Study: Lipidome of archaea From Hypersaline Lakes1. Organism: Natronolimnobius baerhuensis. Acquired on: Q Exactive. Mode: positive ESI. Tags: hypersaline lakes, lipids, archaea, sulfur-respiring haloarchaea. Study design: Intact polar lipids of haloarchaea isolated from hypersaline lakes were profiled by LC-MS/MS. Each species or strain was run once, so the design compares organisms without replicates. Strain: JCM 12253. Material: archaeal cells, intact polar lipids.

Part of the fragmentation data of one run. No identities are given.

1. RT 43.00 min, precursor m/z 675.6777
338.341 (999); 321.314 (197); 303.305 (114); 638.582 (81); 443.656 (80); 523.997 (71); 200.145 (68); 475.560 (67); 70.956 (67); 278.778 (64)

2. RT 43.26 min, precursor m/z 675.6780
338.341 (999); 303.304 (119); 321.317 (113); 197.016 (91); 443.146 (73); 638.472 (72); 289.736 (68); 636.968 (62); 70.957 (54); 58.005 (50)

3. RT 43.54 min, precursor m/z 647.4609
647.459 (999); 441.295 (163); 310.309 (120); 325.849 (96); 197.070 (93); 347.178 (90); 477.350 (88); 335.837 (80); 82.004 (70); 105.931 (67)

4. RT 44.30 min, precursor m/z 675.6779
338.341 (999); 321.314 (148); 303.303 (91); 131.907 (81); 532.853 (77); 70.959 (75); 559.567 (73); 83.086 (71); 181.990 (67); 104.930 (60)

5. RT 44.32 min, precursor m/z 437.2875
437.288 (999); 391.284 (102); 369.300 (95); 423.131 (72); 72.900 (71); 215.209 (67); 70.987 (61)

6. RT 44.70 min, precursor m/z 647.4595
647.459 (999); 638.606 (106); 325.755 (88); 110.857 (84); 241.215 (81); 441.290 (80); 338.341 (78); 317.805 (77); 167.130 (70); 325.909 (68)

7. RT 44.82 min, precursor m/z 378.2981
378.296 (999); 332.293 (478); 110.913 (73); 70.990 (72); 291.098 (66); 196.994 (59); 224.133 (54); 58.983 (48); 53.055 (47); 50.950 (45)

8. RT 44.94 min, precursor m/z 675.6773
338.341 (999); 97.102 (103); 303.307 (102); 71.086 (76); 325.972 (73); 638.462 (69); 532.769 (69); 321.316 (65); 258.735 (55); 78.000 (45)

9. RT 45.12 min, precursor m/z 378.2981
378.295 (999); 332.293 (447); 131.910 (83); 325.981 (83); 197.143 (71); 241.192 (71); 64.016 (69); 163.200 (68); 76.026 (55)

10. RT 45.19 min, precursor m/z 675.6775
338.341 (999); 321.315 (175); 303.305 (129); 370.373 (70); 308.128 (68); 268.937 (63); 397.059 (63); 121.101 (60); 57.071 (55); 58.929 (54)

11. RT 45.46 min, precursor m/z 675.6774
338.341 (999); 321.314 (145); 638.161 (72); 442.925 (65); 303.304 (62); 71.086 (58); 95.085 (57); 96.057 (50)

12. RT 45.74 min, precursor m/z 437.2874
437.288 (999); 369.299 (307); 391.281 (125); 325.908 (82); 178.928 (72); 218.864 (67)

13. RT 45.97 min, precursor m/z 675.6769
338.342 (999); 321.314 (119); 303.304 (99); 97.101 (74); 325.304 (59); 548.361 (57); 196.902 (56); 250.221 (56); 172.015 (52); 180.213 (51)

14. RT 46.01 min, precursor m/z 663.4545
495.266 (999); 551.328 (794); 607.391 (736); 663.452 (587); 439.204 (243); 57.071 (37); 443.315 (35); 192.952 (31); 310.780 (31)

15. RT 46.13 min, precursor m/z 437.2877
437.288 (999); 369.300 (208); 217.764 (61); 114.991 (57); 70.011 (51)

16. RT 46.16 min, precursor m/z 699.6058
699.605 (999); 303.229 (222); 131.836 (67); 270.024 (66); 498.575 (63); 197.008 (61); 98.097 (59); 325.836 (54); 124.100 (51); 50.976 (44)

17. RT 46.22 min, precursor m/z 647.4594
647.458 (999); 441.290 (101); 643.245 (88); 196.976 (81); 325.762 (73); 347.179 (66); 238.193 (63); 57.987 (62); 153.009 (60); 74.987 (59)

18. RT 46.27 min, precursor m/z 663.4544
495.265 (999); 551.329 (786); 607.391 (736); 663.453 (669); 439.204 (214); 110.842 (48); 347.125 (43); 131.881 (40); 57.071 (39); 70.929 (38)

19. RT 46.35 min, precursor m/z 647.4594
647.457 (999); 310.311 (99); 441.289 (95); 443.227 (72); 265.203 (63); 192.777 (57); 87.045 (55); 50.021 (48)

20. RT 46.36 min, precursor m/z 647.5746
647.574 (999); 441.291 (657); 310.310 (437); 131.971 (409); 623.578 (376); 402.787 (372); 139.866 (371); 197.164 (370); 81.958 (357); 67.994 (353)

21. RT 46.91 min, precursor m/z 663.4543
495.265 (999); 551.329 (824); 607.391 (731); 663.454 (656); 439.203 (234); 57.071 (39); 638.155 (39); 326.164 (38); 638.907 (36); 70.898 (34)

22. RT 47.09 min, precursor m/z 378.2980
378.296 (999); 332.292 (493); 337.974 (135); 197.117 (80); 70.936 (78); 66.968 (69); 63.957 (57)

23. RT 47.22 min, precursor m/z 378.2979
378.296 (999); 332.292 (435); 337.974 (105); 325.763 (74); 296.933 (61); 124.998 (56); 76.085 (52); 69.893 (49)

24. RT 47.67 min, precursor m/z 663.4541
495.266 (999); 551.328 (825); 607.392 (768); 663.452 (645); 439.202 (234); 57.071 (43); 638.486 (40); 229.949 (33); 167.089 (30)

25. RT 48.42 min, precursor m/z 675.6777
338.341 (999); 321.316 (111); 638.291 (66); 83.086 (62); 303.305 (61); 163.148 (59); 451.399 (59); 131.919 (58); 443.268 (55); 638.679 (54)

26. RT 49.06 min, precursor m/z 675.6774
338.342 (999); 321.314 (187); 83.086 (110); 303.302 (87); 638.296 (68); 675.670 (67); 70.991 (67); 197.217 (60); 110.879 (60); 321.685 (58)

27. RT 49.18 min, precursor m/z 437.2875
437.287 (999); 369.298 (229); 391.282 (89); 70.982 (85); 325.793 (80); 197.084 (79); 325.964 (72); 70.954 (68); 336.673 (67); 70.968 (55)

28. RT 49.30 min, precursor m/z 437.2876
437.288 (999); 369.300 (211); 325.852 (93); 110.943 (81); 212.054 (77); 211.775 (70); 70.962 (66)

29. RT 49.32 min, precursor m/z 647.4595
647.459 (999); 310.311 (122); 472.823 (79); 325.683 (78); 639.182 (70); 197.082 (69); 259.923 (63); 131.965 (60); 246.278 (56); 197.020 (52)

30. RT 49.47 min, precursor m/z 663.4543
495.266 (999); 551.328 (735); 663.454 (687); 607.392 (680); 439.203 (238); 197.104 (33)
